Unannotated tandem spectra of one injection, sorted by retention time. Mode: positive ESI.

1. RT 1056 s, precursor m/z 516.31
  516.3148:205
  460.2522:226
  459.2475:999
  457.2360:30
  441.2380:177
  339.2884:70
  265.0796:32
  197.2020:32
  120.9663:39
  72.0815:279

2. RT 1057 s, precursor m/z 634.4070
  618.8907:82
  494.3929:300
  493.3871:999
  323.1813:152
  95.0859:66
  86.0961:60
  66.0451:53

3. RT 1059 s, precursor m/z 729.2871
  729.2867:999
  495.1991:31
  477.1897:21
  410.7785:22
  383.9945:24
  343.9805:21
  191.1062:138
  92.0991:38

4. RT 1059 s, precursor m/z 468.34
  468.3423:107
  328.2921:255
  327.2887:999
  296.2938:38
  283.1736:35
  155.0100:38
  104.1073:253
  89.0602:31
  85.0288:41

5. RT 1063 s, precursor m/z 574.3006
  540.2678:30
  539.2661:65
  435.2380:117
  349.1628:75
  325.1442:33
  228.1308:44
  227.1274:378
  222.1205:52
  221.1169:472
  192.1098:124
  191.1064:999
  123.0439:51
  105.0338:197
  69.0705:43

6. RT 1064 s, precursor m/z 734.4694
  734.4684:999
  529.3167:52
  478.2307:81
  415.2207:63
  413.2058:81
  353.7113:47
  301.2109:90
  167.9793:232

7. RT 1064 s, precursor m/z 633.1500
  633.1490:999
  493.3875:186
  363.0254:43
  361.0266:53
  359.0655:158
  358.0673:153
  357.0672:219
  356.0700:63
  355.0702:44
  301.0593:47
  287.0079:43
  225.0598:70
  224.0637:39
  223.0634:53

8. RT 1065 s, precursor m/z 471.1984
  471.1982:999
  329.2941:6
  288.2514:28
  271.2441:38
  270.2422:132
  228.2034:18
  227.2001:129
  88.0760:56

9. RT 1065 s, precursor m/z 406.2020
  406.2021:243
  313.1438:68
  213.1213:135
  212.1180:999

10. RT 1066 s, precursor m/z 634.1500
  634.1502:999
  494.3901:94
  493.3887:245
  374.0981:13
  363.0252:17
  362.0258:18
  360.0659:55
  359.0662:91
  358.0673:99
  357.0674:82
  356.0697:20
  323.1819:37
  301.0584:14
  225.0603:42

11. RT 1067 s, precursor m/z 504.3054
  461.2665:51
  448.2516:222
  447.2476:999
  429.2370:109
  349.2723:51
  341.3036:132
  328.2915:155
  327.2885:709
  168.0778:104
  164.0080:50
  120.9662:517
  92.1068:51
  89.0599:42
  72.0812:44

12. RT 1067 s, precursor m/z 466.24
  450.2194:313
  449.2162:999
  381.1555:38
  325.2731:35
  321.1700:44
  303.1579:60
  236.0998:61
  235.0961:483
  179.1067:34
  149.0236:40

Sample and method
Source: Theonella swinhoei
Acquired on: Q Exactive
Preparation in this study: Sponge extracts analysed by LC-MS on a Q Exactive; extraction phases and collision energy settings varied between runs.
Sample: material: sponge tissue
Project: Theonella swinhoei (white chemotype)
